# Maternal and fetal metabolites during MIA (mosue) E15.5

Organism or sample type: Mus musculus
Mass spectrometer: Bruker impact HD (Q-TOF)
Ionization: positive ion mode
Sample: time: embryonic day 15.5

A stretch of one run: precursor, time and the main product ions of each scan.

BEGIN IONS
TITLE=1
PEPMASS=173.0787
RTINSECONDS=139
90.906 138
130.998 112
131.927 78
131.993 82
138.092 104
140.033 147
143.034 112
143.995 169
146.977 56
148.976 208
149.936 52
150.015 380
151.018 91
151.052 99
169.013 190
173.078 999
END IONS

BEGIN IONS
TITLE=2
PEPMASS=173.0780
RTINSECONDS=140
77.006 76
110.105 76
113.965 53
122.023 73
130.061 67
131.933 67
132.005 65
133.925 34
149.075 70
149.937 202
150.014 283
167.954 42
168.012 59
173.079 999
END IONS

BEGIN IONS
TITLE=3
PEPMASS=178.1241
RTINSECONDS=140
102.989 110
111.957 126
119.047 97
122.023 78
178.123 999
END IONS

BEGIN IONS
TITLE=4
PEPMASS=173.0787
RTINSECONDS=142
95.070 107
111.983 104
119.019 86
125.982 64
130.058 88
131.931 139
131.999 51
138.100 78
149.945 94
150.014 557
155.078 59
157.975 70
160.071 86
162.009 99
167.952 59
167.971 40
173.078 999
END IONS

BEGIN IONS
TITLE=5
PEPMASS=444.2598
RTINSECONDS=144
81.070 111
123.119 120
136.974 145
173.078 171
204.040 166
216.116 269
229.064 141
230.136 602
231.091 120
231.143 166
264.087 145
265.886 128
293.982 120
294.938 111
312.382 124
325.979 124
330.982 149
337.969 137
339.234 115
365.403 111
388.065 128
390.196 111
392.878 111
402.955 115
415.666 137
421.055 141
436.780 137
444.258 999
END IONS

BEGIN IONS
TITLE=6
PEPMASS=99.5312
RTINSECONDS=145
87.005 999
87.063 543
88.005 382
96.011 802
97.012 345
END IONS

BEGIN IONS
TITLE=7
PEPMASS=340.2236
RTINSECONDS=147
110.071 25
111.049 23
122.074 52
123.074 28
124.089 81
138.105 24
146.044 25
146.850 42
156.073 29
164.081 76
168.077 82
182.092 241
183.070 35
183.097 39
184.107 50
217.023 31
227.101 23
228.096 124
229.105 33
262.965 31
264.983 27
280.051 26
294.219 489
295.003 24
295.214 59
318.975 29
328.995 27
340.221 999
END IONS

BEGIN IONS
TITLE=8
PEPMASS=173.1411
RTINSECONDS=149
84.082 563
85.085 361
90.908 308
94.077 999
98.098 425
117.056 244
121.030 351
128.073 276
128.094 255
130.086 935
131.930 223
132.003 733
140.037 212
147.944 202
149.936 202
150.005 202
167.023 223
END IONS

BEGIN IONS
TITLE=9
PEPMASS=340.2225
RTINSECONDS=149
90.058 28
102.058 39
122.074 52
124.087 66
134.989 39
146.071 48
149.984 51
161.134 51
173.078 43
182.092 162
184.107 69
210.947 45
218.985 32
228.100 29
231.960 51
233.077 46
237.949 19
243.925 37
247.093 37
259.144 63
280.083 42
292.968 37
294.220 308
295.219 106
299.959 34
302.218 34
325.392 29
340.222 999
END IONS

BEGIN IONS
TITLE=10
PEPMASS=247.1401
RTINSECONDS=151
81.072 54
124.071 43
124.087 69
128.092 54
130.100 73
131.007 52
131.026 71
133.126 26
140.143 64
142.088 37
158.093 60
168.143 73
174.913 49
174.981 43
175.118 41
179.017 69
181.986 34
184.959 43
188.023 43
188.093 170
200.083 80
202.022 64
205.125 45
212.986 45
220.939 34
225.040 71
230.110 45
247.140 999
END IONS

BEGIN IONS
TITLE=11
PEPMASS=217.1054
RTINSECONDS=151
84.084 89
130.998 70
134.013 63
134.172 120
150.949 56
156.893 49
156.958 52
158.086 30
159.010 127
174.951 47
177.005 49
184.020 68
194.940 68
198.182 54
201.107 47
211.016 38
211.863 54
212.994 47
213.977 80
217.105 999
END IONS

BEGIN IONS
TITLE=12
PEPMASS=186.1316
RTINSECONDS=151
75.026 120
84.961 245
105.933 85
114.092 152
117.984 80
121.029 129
125.987 116
128.950 54
130.083 89
144.087 80
144.116 223
145.098 125
161.969 120
163.004 134
163.116 999
163.940 401
174.072 129
180.020 62
181.034 80
181.122 85
182.128 98
186.128 424
END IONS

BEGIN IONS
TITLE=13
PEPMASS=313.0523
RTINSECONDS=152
104.851 96
109.067 119
115.034 150
132.010 493
132.104 160
133.023 114
136.975 91
149.010 105
149.057 173
160.066 237
185.904 164
186.974 146
192.030 999
194.029 110
203.915 100
218.133 128
235.954 123
246.969 128
254.024 100
262.091 265
277.978 105
291.912 119
295.152 155
295.178 128
309.104 105
311.073 110
311.162 119
313.053 310
END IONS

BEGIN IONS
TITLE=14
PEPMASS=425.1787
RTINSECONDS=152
127.033 40
132.007 55
146.028 68
151.983 62
163.990 35
166.978 65
179.089 37
192.034 378
193.033 159
224.938 37
245.108 42
258.150 46
296.205 50
304.160 190
311.899 35
311.982 39
313.053 73
314.060 47
326.962 51
331.232 62
341.167 48
368.989 43
379.042 39
382.152 55
387.147 43
390.918 51
397.024 50
425.176 999
END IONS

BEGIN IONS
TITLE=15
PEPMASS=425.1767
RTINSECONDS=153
86.009 77
120.012 68
132.010 330
136.973 54
140.998 65
142.050 59
146.009 65
146.026 103
146.050 136
153.998 63
192.034 622
203.128 51
204.974 56
244.065 82
290.929 61
296.992 65
304.154 330
313.054 108
331.222 54
342.004 91
359.038 61
359.224 63
362.060 59
379.169 61
400.834 77
417.966 54
423.210 80
425.176 999
END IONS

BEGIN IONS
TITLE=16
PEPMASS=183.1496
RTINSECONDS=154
85.064 46
141.958 72
156.139 933
157.141 45
177.984 33
183.150 999
END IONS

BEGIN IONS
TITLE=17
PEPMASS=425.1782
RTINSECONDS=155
90.050 141
114.000 128
114.051 96
121.992 160
146.024 137
187.933 87
192.037 351
240.187 146
251.043 219
280.104 114
280.940 87
282.055 110
304.119 96
318.918 128
331.215 91
335.176 128
339.229 96
346.979 96
359.025 123
359.104 96
365.980 178
367.194 110
375.938 114
379.151 141
386.768 137
408.852 164
413.085 96
425.178 999
END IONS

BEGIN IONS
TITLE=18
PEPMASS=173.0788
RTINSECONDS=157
104.008 82
130.062 118
131.933 110
131.994 82
149.941 54
150.011 290
150.047 108
151.050 64
151.939 87
162.005 79
167.974 51
169.947 61
173.081 999
END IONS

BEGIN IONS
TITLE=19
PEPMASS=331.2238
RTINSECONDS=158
84.045 9
114.053 19
130.051 70
138.054 10
142.051 121
143.054 17
156.065 47
159.079 53
173.085 8
184.061 234
185.063 17
202.072 64
202.185 10
203.074 11
219.096 19
285.226 29
307.205 12
314.200 23
315.201 8
331.224 999
END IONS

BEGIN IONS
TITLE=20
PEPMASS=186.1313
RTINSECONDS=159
75.024 82
88.947 45
89.042 64
103.021 100
108.057 79
116.988 136
127.096 82
128.927 76
131.058 85
143.958 51
143.997 106
145.104 285
145.931 160
155.064 73
162.993 85
163.057 61
163.116 999
169.976 97
181.125 239
181.952 88
186.133 748
END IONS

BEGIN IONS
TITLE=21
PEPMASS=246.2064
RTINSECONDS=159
101.019 46
130.066 51
134.082 388
146.949 34
159.011 31
161.010 52
175.068 65
180.985 47
184.984 46
187.018 41
201.045 31
204.973 31
246.210 999
END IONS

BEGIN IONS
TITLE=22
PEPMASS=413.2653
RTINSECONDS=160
142.087 405
144.065 74
156.845 30
241.118 138
243.094 62
254.211 982
255.216 66
274.978 31
337.947 30
372.082 31
413.265 999
END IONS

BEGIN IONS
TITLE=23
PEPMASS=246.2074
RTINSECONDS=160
75.067 111
83.046 107
120.127 48
124.086 222
128.986 99
130.890 79
131.002 91
134.081 432
135.081 87
195.990 186
198.987 99
219.886 75
219.997 48
229.082 103
243.099 111
246.209 999
END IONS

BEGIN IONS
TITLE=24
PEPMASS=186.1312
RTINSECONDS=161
75.026 97
117.976 69
127.089 91
133.104 53
145.104 137
159.008 69
159.129 44
163.116 999
164.118 62
177.004 69
181.128 506
181.957 165
183.122 37
END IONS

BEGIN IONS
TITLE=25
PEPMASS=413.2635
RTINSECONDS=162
138.016 37
142.086 319
144.069 30
188.001 30
195.087 40
198.040 40
230.013 52
241.115 42
254.213 495
255.015 37
255.211 119
277.978 33
302.135 28
310.128 31
310.169 87
311.170 35
316.927 35
327.023 31
337.197 33
339.005 54
341.957 33
342.897 63
354.135 143
377.117 45
386.140 37
395.214 39
411.210 35
413.264 999
END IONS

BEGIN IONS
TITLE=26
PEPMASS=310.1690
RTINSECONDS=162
120.013 60
138.022 963
139.025 52
140.019 67
198.043 730
199.042 58
310.168 999
END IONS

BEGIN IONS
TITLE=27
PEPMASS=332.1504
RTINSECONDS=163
114.057 16
130.052 16
160.005 149
163.024 16
173.090 20
182.948 18
184.061 35
185.067 42
198.133 17
202.018 18
202.062 16
203.008 15
214.176 17
219.100 12
220.023 68
220.083 14
222.031 16
227.105 21
228.855 18
235.986 14
245.162 29
245.918 23
277.050 16
281.921 15
285.218 39
291.015 14
314.201 16
332.151 999
END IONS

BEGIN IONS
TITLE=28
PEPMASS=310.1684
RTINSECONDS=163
120.008 59
138.022 930
139.025 33
140.021 30
198.044 737
199.053 32
200.039 30
310.169 999
END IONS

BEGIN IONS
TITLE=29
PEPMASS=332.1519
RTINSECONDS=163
140.997 45
142.053 46
147.044 40
149.059 40
155.017 43
160.002 436
161.008 51
164.958 37
178.015 43
184.030 34
184.930 34
185.068 32
200.093 37
202.016 43
202.875 35
210.044 38
220.023 132
221.030 31
227.197 43
238.021 63
247.024 31
254.982 37
258.179 38
277.107 38
290.139 48
300.985 35
314.104 32
332.152 999
END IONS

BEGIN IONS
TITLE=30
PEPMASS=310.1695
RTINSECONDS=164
120.013 45
138.022 999
139.023 48
140.020 64
167.034 31
198.044 762
199.048 73
248.017 31
266.882 42
292.111 58
310.168 983
END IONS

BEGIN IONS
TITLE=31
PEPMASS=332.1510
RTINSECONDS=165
119.000 79
120.001 45
141.960 63
153.005 69
154.155 57
155.017 34
156.017 43
160.007 186
184.983 39
194.990 36
196.013 47
200.066 37
205.024 47
205.103 51
210.049 39
218.108 41
220.029 243
225.109 37
227.161 67
230.040 39
237.873 47
244.119 55
250.174 43
302.961 49
307.208 109
314.198 57
330.216 59
332.151 999
END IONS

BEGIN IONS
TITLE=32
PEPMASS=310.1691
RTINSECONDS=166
97.994 81
120.010 141
137.095 78
138.022 999
140.076 124
164.079 67
178.962 78
186.922 85
192.947 95
198.042 367
200.015 117
202.105 85
203.918 117
205.016 78
208.961 74
221.028 71
228.987 85
230.886 71
241.001 71
243.044 81
250.116 85
265.032 99
271.844 148
277.055 67
287.027 71
293.928 117
302.954 92
310.169 664
END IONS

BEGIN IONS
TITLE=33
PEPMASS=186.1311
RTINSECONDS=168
83.084 51
95.012 40
114.016 60
118.999 35
121.070 102
125.069 44
126.092 44
127.091 124
128.067 45
133.033 64
137.054 47
142.085 44
145.104 337
163.115 999
163.945 42
164.117 73
166.919 44
181.004 38
181.125 122
182.131 75
186.131 475
END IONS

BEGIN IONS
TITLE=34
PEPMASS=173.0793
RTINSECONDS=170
128.021 69
131.006 103
131.930 304
132.907 108
132.930 54
143.979 157
149.943 220
149.971 171
150.011 211
150.898 118
151.944 122
154.960 137
158.073 88
162.003 118
167.952 78
173.079 999
END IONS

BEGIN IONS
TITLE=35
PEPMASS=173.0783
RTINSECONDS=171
96.052 57
122.088 94
128.018 72
131.023 126
131.934 132
132.004 135
149.023 97
149.939 160
149.974 94
150.014 500
151.013 50
151.124 72
161.066 101
169.990 82
170.062 38
173.076 999
END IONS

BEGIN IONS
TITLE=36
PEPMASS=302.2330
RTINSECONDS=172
102.993 10
126.090 31
128.054 17
128.071 52
129.075 12
130.086 108
130.921 14
133.087 12
144.103 241
145.048 10
145.109 11
149.131 11
188.091 47
189.075 10
190.109 179
191.111 15
192.086 15
210.954 11
240.271 17
244.050 10
254.214 15
255.205 11
256.227 116
257.221 23
281.004 12
300.218 187
300.256 11
302.233 999
END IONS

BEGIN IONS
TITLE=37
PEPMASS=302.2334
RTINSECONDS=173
97.105 39
114.133 49
126.092 41
128.072 113
129.073 92
130.088 186
135.926 53
142.007 104
142.088 61
144.101 240
145.107 47
150.898 70
167.002 35
188.088 84
189.094 27
190.054 39
190.078 65
190.108 154
191.108 27
234.082 65
256.224 104
256.990 35
261.220 57
270.914 43
280.916 37
295.879 41
300.217 276
302.234 999
END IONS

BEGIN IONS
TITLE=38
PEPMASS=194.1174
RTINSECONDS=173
74.933 97
133.087 133
135.045 334
136.047 101
150.938 161
151.091 105
168.023 133
171.013 169
171.953 97
177.000 137
190.095 93
194.120 999
END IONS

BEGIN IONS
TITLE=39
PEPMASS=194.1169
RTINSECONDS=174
109.105 112
112.946 100
115.949 55
130.056 121
135.046 355
152.009 70
153.007 67
164.989 73
167.038 97
176.086 64
180.000 88
188.963 73
189.062 103
194.119 999
END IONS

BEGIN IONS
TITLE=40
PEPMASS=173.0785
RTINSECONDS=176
130.061 110
131.928 198
143.998 198
149.023 170
149.940 166
150.011 437
161.017 147
166.988 134
167.989 175
173.081 999
END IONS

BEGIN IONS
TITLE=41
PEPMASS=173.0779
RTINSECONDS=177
119.015 71
121.033 61
125.983 47
128.983 47
131.147 78
131.930 59
132.000 118
132.906 39
140.034 208
149.052 49
149.939 95
149.960 64
150.017 179
165.062 61
173.078 999
END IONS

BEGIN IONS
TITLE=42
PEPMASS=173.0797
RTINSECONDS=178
125.034 120
128.071 90
129.860 49
130.059 124
131.899 86
131.933 184
132.001 244
149.937 135
150.018 432
151.013 71
151.031 94
151.945 146
155.066 101
173.080 999
END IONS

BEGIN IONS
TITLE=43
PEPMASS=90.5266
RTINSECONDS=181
79.018 460
87.005 291
88.023 999
END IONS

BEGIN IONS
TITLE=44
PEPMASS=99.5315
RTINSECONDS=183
95.010 387
96.010 999
97.013 475
END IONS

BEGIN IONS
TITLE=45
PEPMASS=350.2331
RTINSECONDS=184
90.054 9
117.057 17
120.080 19
130.064 13
132.081 246
133.085 19
149.057 7
150.095 12
174.092 35
178.086 150
179.092 24
192.102 245
193.105 16
238.108 212
239.107 12
304.228 95
305.224 8
350.234 999
END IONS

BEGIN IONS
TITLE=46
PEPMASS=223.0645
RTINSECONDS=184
100.991 83
136.944 46
141.943 43
149.010 80
160.984 71
165.068 99
167.888 154
179.128 80
180.109 96
186.970 59
198.947 43
207.033 130
209.012 222
214.984 80
217.156 62
223.064 999
END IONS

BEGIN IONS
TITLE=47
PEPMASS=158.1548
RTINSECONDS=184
126.956 45
131.975 68
132.003 79
135.080 132
142.993 90
146.970 79
158.156 999
END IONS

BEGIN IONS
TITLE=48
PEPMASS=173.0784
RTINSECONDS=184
90.906 94
109.097 120
131.030 213
131.923 205
131.972 90
132.005 218
139.022 102
149.942 350
150.007 226
163.003 124
167.027 128
173.078 999
END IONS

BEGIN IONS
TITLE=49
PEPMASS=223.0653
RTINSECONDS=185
109.026 390
119.049 420
140.991 170
141.958 360
149.018 200
156.009 210
157.973 280
159.960 170
160.954 160
163.040 250
164.040 200
168.975 150
176.979 649
178.121 370
182.948 190
191.000 549
207.031 180
207.058 200
208.863 220
208.931 310
209.008 519
223.062 999
END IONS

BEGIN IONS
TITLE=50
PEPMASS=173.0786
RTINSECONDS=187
86.964 72
90.904 72
128.007 119
131.928 72
132.002 114
142.955 212
148.988 51
149.939 212
150.014 428
150.938 51
151.019 114
155.091 102
158.056 114
160.044 102
161.003 157
167.950 85
173.078 999
END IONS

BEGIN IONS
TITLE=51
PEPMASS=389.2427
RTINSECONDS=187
117.059 93
118.064 270
132.081 189
144.082 74
146.061 226
148.901 93
149.023 140
158.085 74
173.125 90
188.067 236
202.169 109
205.973 71
213.099 81
220.959 87
231.113 183
234.991 81
266.927 68
279.039 96
302.898 65
314.950 62
318.888 96
322.913 65
345.989 93
366.006 84
369.121 81
387.220 99
387.295 62
389.247 999
END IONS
